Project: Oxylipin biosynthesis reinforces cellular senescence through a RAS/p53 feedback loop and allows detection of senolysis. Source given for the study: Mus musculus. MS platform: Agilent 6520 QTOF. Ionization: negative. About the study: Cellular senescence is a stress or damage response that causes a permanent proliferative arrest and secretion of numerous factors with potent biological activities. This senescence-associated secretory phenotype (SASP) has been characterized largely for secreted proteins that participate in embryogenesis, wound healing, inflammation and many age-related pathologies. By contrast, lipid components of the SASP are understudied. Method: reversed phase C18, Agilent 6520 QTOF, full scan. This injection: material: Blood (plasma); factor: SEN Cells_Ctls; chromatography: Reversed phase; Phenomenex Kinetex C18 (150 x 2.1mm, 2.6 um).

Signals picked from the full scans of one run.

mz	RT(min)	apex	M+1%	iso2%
779.579	30.62	2.7e3	-	-
381.369	30.63	3.3e3	36	-
730.549	30.65	6.5e3	-	-
806.587	30.67	2.5e3	-	-
935.579	30.72	2.9e3	-	-
730.543	30.75	7.0e3	-	-
771.586	30.75	2.5e3	-	-
763.574	30.77	1.3e4	-	-
843.585	30.77	4.7e3	-	-
764.562	30.77	3.8e3	-	-
257.172	30.77	2.7e3	-	-
846.650	30.77	2.6e3	74	-
804.585	30.80	2.6e3	-	-
199.167	30.82	3.4e3	-	-
665.302	30.82	3.4e3	-	-
804.578	30.84	8.4e3	-	-
664.296	30.87	1.1e4	-	-
747.596	30.87	4.9e3	-	-
845.634	30.87	4.5e3	-	-
731.550	30.90	3.2e3	-	-
153.091	30.90	2.5e3	-	-
155.071	30.95	2.8e3	-	-
761.581	31.02	1.1e5	47	-
851.481	31.02	2.4e3	-	-
688.546	31.04	4.4e4	27	6
1035.990	31.04	9.7e3	13	-
141.052	31.06	3.2e3	-	-
775.614	31.07	3.8e3	-	-
597.523	31.07	3.2e3	-	-
846.642	31.07	2.4e3	-	-
687.544	31.11	1.0e5	-	-
715.514	31.11	5.3e3	-	-
731.546	31.11	3.0e3	-	-
737.535	31.12	3.6e3	-	-
730.547	31.16	6.8e3	-	-
287.994	31.17	7.1e3	-	-
738.514	31.17	3.7e3	-	-
815.555	31.17	3.3e3	-	-
213.148	31.22	3.1e3	-	-
199.169	31.22	2.7e3	-	-
776.572	31.22	2.6e3	-	-
714.508	31.24	1.1e4	-	-
702.530	31.26	2.5e3	-	-
907.544	31.27	3.9e3	-	-
739.522	31.27	3.0e3	48	-
730.539	31.29	3.9e3	-	-
239.061	31.32	3.2e3	-	-
114.990	31.41	3.0e3	-	-
127.074	31.44	2.4e3	-	-
771.588	31.46	2.4e3	-	-
846.656	31.48	2.5e3	-	-
765.533	31.51	4.4e3	-	-
746.514	31.58	4.7e4	53	16
751.547	31.58	1.5e4	-	-
764.527	31.59	8.1e3	-	-
339.322	31.61	2.4e3	-	-
1035.990	31.63	1.0e4	-	-
585.330	31.63	3.0e3	-	-
750.543	31.64	2.7e4	-	-
760.515	31.70	4.4e3	-	-
763.574	31.73	5.3e3	-	-
213.148	31.73	4.0e3	-	-
776.429	31.73	2.8e3	-	-
129.056	31.75	4.9e3	-	-
303.232	31.76	6.7e3	-	-
153.092	31.76	2.4e3	-	-
772.529	31.83	1.7e4	-	-
229.175	31.83	2.5e3	-	-
491.326	31.86	5.1e3	-	-
730.562	31.86	3.8e3	-	-
169.088	31.86	2.8e3	-	-
752.551	31.95	4.7e3	-	-
642.575	32.00	1.2e4	-	-
775.624	32.03	4.5e3	-	-
804.576	32.03	4.2e3	-	-
935.575	32.03	3.0e3	-	-
199.168	32.03	2.8e3	-	-
565.345	32.03	2.6e3	-	-
327.233	32.07	9.5e3	23	-
141.090	32.07	3.4e3	-	-
762.550	32.08	9.3e3	-	-
367.357	32.08	7.0e3	-	-
763.529	32.08	4.3e3	-	-
720.498	32.08	4.2e3	-	-
818.570	32.08	3.7e3	-	-
776.433	32.08	3.1e3	-	-
257.173	32.08	2.4e3	-	-
746.620	32.13	1.7e4	-	-
773.533	32.13	9.5e3	-	-
384.934	32.13	2.4e3	-	-
125.095	32.17	2.4e3	-	-
845.649	32.18	4.6e3	-	-
818.580	32.18	4.5e3	-	-
858.615	32.18	4.0e3	-	-
864.582	32.18	3.5e3	-	-
810.530	32.18	3.1e3	67	-
815.555	32.18	2.7e3	-	-
112.986	32.22	5.9e5	-	-
641.572	32.22	2.3e4	-	-
701.592	32.23	2.4e4	-	-
774.626	32.23	8.3e3	-	-
703.596	32.23	6.5e3	-	-
824.444	32.23	4.0e3	-	-
786.528	32.23	3.8e3	-	-
851.479	32.23	2.9e3	-	-
762.516	32.25	7.1e3	54	-
489.325	32.27	2.4e4	40	-
507.471	32.27	2.6e3	-	-
702.595	32.28	1.4e4	-	-
795.413	32.28	5.8e3	-	-
804.451	32.28	5.6e3	-	-
763.537	32.28	4.3e3	-	-
865.595	32.28	2.6e3	-	-
879.511	32.28	2.5e3	-	-
727.590	32.30	2.5e4	61	29
819.593	32.30	2.6e3	-	-
281.247	32.32	5.1e3	-	-
864.588	32.33	3.7e3	-	-
805.455	32.33	2.8e3	-	-
229.174	32.33	2.8e3	-	-
830.590	32.35	2.7e3	-	-
113.989	32.37	1.4e4	-	-
103.040	32.37	4.7e3	-	-
744.624	32.39	1.0e5	-	-
773.629	32.39	1.3e4	-	-
934.565	32.39	5.3e3	-	-
213.147	32.39	3.1e3	-	-
805.589	32.40	2.5e3	-	-
117.056	32.42	1.1e4	-	-
740.524	32.42	3.4e3	-	-
743.623	32.44	1.6e5	-	-
745.624	32.44	4.8e4	-	-
597.528	32.44	1.2e4	-	-
823.444	32.44	1.0e4	-	-
906.535	32.44	7.0e3	-	-
747.622	32.44	5.2e3	-	-
726.544	32.44	3.3e3	-	-
491.357	32.44	2.8e3	-	-
125.060	32.47	2.6e3	-	-
850.472	32.49	6.2e3	-	-
857.614	32.49	6.0e3	-	-
651.500	32.49	5.0e3	32	-
199.166	32.49	2.7e3	-	-
329.287	32.50	5.9e3	-	-
538.511	32.52	3.0e3	25	-
822.439	32.54	2.3e4	-	-
643.575	32.55	5.1e3	-	-
169.086	32.55	2.6e3	-	-
803.593	32.57	2.7e3	-	-
596.526	32.59	2.9e4	-	-
794.408	32.59	1.3e4	-	-
774.624	32.59	8.2e3	-	-
598.533	32.59	3.8e3	-	-
846.666	32.59	2.6e3	-	-
537.507	32.60	1.3e4	-	-
101.061	32.62	7.4e3	-	-
127.072	32.62	2.8e3	-	-
814.559	32.64	4.2e3	-	-
213.147	32.64	3.3e3	-	-
229.169	32.64	2.6e3	-	-
536.504	32.65	2.9e4	-	-
87.009	32.65	4.8e3	-	-
790.541	32.65	3.5e3	-	-
431.338	32.65	2.8e3	-	-
650.497	32.69	1.2e4	-	-
878.505	32.69	4.1e3	-	-
767.544	32.69	3.1e3	68	-
1034.990	32.74	5.2e4	-	-
389.307	32.74	5.3e3	-	-
199.167	32.74	2.7e3	-	-
365.342	32.76	1.9e4	32	-
702.520	32.77	2.9e3	-	-
776.555	32.79	4.0e3	-	-
339.325	32.82	7.8e3	-	-
1033.988	32.89	2.5e5	-	-
185.191	32.89	4.1e3	-	-
226.978	32.89	3.9e3	-	-
509.471	32.91	2.6e3	-	-
766.540	32.92	5.1e3	-	-
186.103	32.94	4.7e3	-	-
508.474	32.96	6.8e3	-	-
568.495	33.04	6.3e3	-	-
724.521	33.04	3.8e3	-	-
723.516	33.19	1.2e4	-	-
622.468	33.19	3.7e3	-	-
722.513	33.24	2.4e4	-	-
749.530	33.31	2.7e3	-	-
141.017	33.40	1.0e4	-	-
384.935	33.95	2.6e3	-	-
334.977	34.19	3.3e3	-	-
374.992	34.20	3.8e3	-	-
173.013	34.22	4.8e3	-	-
194.988	34.24	3.8e3	-	-
110.984	34.29	7.0e3	-	-
217.003	34.30	3.8e4	-	-
218.007	34.36	2.6e3	-	-
156.982	34.39	3.8e3	-	-
384.934	34.46	2.4e3	-	-
102.976	35.13	4.6e3	-	-
194.989	35.62	2.4e3	-	-
